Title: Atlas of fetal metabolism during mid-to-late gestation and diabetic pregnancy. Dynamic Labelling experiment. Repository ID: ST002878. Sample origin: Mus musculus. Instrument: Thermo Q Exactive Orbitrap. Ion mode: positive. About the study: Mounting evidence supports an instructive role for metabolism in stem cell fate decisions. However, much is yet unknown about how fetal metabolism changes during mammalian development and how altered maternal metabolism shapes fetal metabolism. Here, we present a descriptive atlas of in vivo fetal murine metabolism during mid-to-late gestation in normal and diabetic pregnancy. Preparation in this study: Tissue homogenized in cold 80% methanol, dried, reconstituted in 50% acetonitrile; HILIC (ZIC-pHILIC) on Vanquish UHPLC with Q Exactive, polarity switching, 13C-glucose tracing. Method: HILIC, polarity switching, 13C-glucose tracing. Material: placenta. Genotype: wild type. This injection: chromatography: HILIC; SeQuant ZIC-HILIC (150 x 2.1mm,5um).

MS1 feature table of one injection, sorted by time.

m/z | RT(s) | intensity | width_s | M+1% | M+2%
952.889 | 564 | 7.5e3 | 20 | - | -
213.159 | 564 | 7.5e3 | 284 | - | -
713.357 | 564 | 6.1e3 | 20 | - | -
274.013 | 564 | 5.5e3 | 13 | - | -
169.133 | 564 | 5.3e3 | 20 | - | -
993.503 | 567 | 8.0e4 | 27 | 10 | -
993.303 | 567 | 7.5e4 | 24 | 36 | -
709.645 | 567 | 6.9e4 | 31 | 47 | -
993.904 | 567 | 6.8e4 | 20 | - | -
325.112 | 567 | 5.8e4 | 27 | 14 | -
828.755 | 567 | 3.8e4 | 20 | - | -
994.104 | 567 | 3.6e4 | 27 | - | -
621.066 | 567 | 3.3e4 | 24 | 22 | -
827.751 | 567 | 3.2e4 | 27 | - | -
649.216 | 567 | 3.2e4 | 24 | 26 | -
621.817 | 567 | 3.0e4 | 24 | - | -
993.102 | 567 | 2.3e4 | 27 | - | -
112.116 | 567 | 1.7e4 | 98 | - | -
342.138 | 567 | 1.4e4 | 24 | - | -
621.943 | 567 | 1.4e4 | 24 | - | -
666.241 | 567 | 7.3e3 | 20 | - | -
794.744 | 567 | 6.5e3 | 24 | - | -
621.191 | 571 | 8.5e4 | 27 | 69 | -
993.704 | 571 | 7.1e4 | 27 | - | -
710.504 | 571 | 5.9e4 | 27 | - | -
304.160 | 571 | 5.8e4 | 17 | - | -
831.750 | 571 | 2.4e4 | 17 | 89 | -
372.543 | 571 | 1.9e4 | 20 | - | -
831.582 | 571 | 1.6e4 | 24 | 152 | -
711.189 | 571 | 1.5e4 | 17 | - | -
156.948 | 571 | 1.4e4 | 14 | - | -
809.165 | 571 | 1.1e4 | 24 | - | -
997.900 | 571 | 1.1e4 | 17 | - | -
998.100 | 571 | 9.7e3 | 24 | - | -
705.182 | 571 | 9.6e3 | 20 | - | -
249.070 | 571 | 8.9e3 | 14 | - | -
78.881 | 571 | 8.5e3 | 20 | - | -
78.897 | 571 | 7.4e3 | 17 | - | -
76.578 | 571 | 6.9e3 | 14 | - | -
335.156 | 571 | 4.9e3 | 14 | - | -
744.079 | 574 | 8.3e4 | 20 | 25 | -
445.163 | 574 | 3.0e4 | 17 | - | -
186.911 | 574 | 2.8e4 | 57 | - | -
144.927 | 574 | 2.3e4 | 47 | - | -
234.917 | 574 | 2.3e4 | 20 | - | -
209.068 | 574 | 2.2e4 | 17 | - | -
900.295 | 574 | 1.6e4 | 14 | - | -
893.289 | 574 | 1.5e4 | 34 | - | -
226.904 | 574 | 1.5e4 | 17 | - | -
766.061 | 574 | 1.3e4 | 14 | - | -
274.909 | 574 | 1.1e4 | 27 | - | -
234.064 | 574 | 9.6e3 | 20 | - | -
112.075 | 574 | 8.5e3 | 20 | - | -
242.906 | 574 | 7.9e3 | 51 | - | -
236.081 | 574 | 7.4e3 | 84 | - | -
192.024 | 574 | 6.2e3 | 14 | - | -
166.974 | 574 | 6.0e3 | 14 | - | -
72.081 | 574 | 5.5e3 | 71 | - | -
406.201 | 574 | 5.3e3 | 14 | - | -
230.963 | 577 | 4.5e4 | 17 | - | -
252.945 | 577 | 2.4e4 | 14 | - | -
208.982 | 581 | 6.9e4 | 23 | - | -
221.149 | 581 | 5.6e4 | 17 | - | -
404.024 | 581 | 4.5e4 | 20 | - | -
538.165 | 581 | 1.4e4 | 14 | - | -
426.006 | 581 | 9.8e3 | 14 | - | -
870.304 | 581 | 9.2e3 | 44 | - | -
89.071 | 581 | 5.9e3 | 47 | - | -
140.994 | 584 | 7.8e4 | 23 | - | -
308.090 | 584 | 5.3e4 | 24 | 18 | -
327.079 | 584 | 5.2e4 | 17 | - | -
260.196 | 584 | 4.6e4 | 17 | - | -
238.037 | 584 | 4.0e4 | 10 | - | -
305.097 | 584 | 2.9e4 | 14 | - | -
339.058 | 584 | 1.8e4 | 10 | - | -
333.085 | 584 | 1.4e4 | 20 | - | -
161.128 | 584 | 1.2e4 | 23 | - | -
202.069 | 584 | 1.2e4 | 30 | - | -
612.069 | 584 | 8.1e3 | 13 | - | -
220.132 | 584 | 8.1e3 | 274 | - | -
180.101 | 584 | 6.3e3 | 84 | - | -
110.096 | 584 | 6.1e3 | 215 | - | -
212.060 | 584 | 5.7e3 | 51 | - | -
228.231 | 584 | 5.7e3 | 141 | - | -
130.050 | 587 | 8.7e4 | 20 | - | -
711.124 | 587 | 6.9e4 | 20 | - | -
444.030 | 587 | 6.7e4 | 20 | 12 | -
733.106 | 587 | 6.6e4 | 20 | 32 | 15
315.079 | 587 | 6.1e4 | 24 | 13 | -
213.094 | 587 | 5.1e4 | 165 | - | -
590.088 | 587 | 4.5e4 | 17 | - | -
190.049 | 587 | 4.3e4 | 388 | 15 | -
275.566 | 587 | 4.0e4 | 17 | - | -
613.198 | 587 | 3.8e4 | 13 | - | -
126.091 | 587 | 2.5e4 | 54 | - | -
279.092 | 587 | 2.2e4 | 701 | - | -
269.566 | 587 | 2.0e4 | 13 | - | -
713.119 | 587 | 1.4e4 | 13 | - | -
466.012 | 587 | 9.9e3 | 13 | - | -
176.128 | 587 | 8.8e3 | 24 | - | -
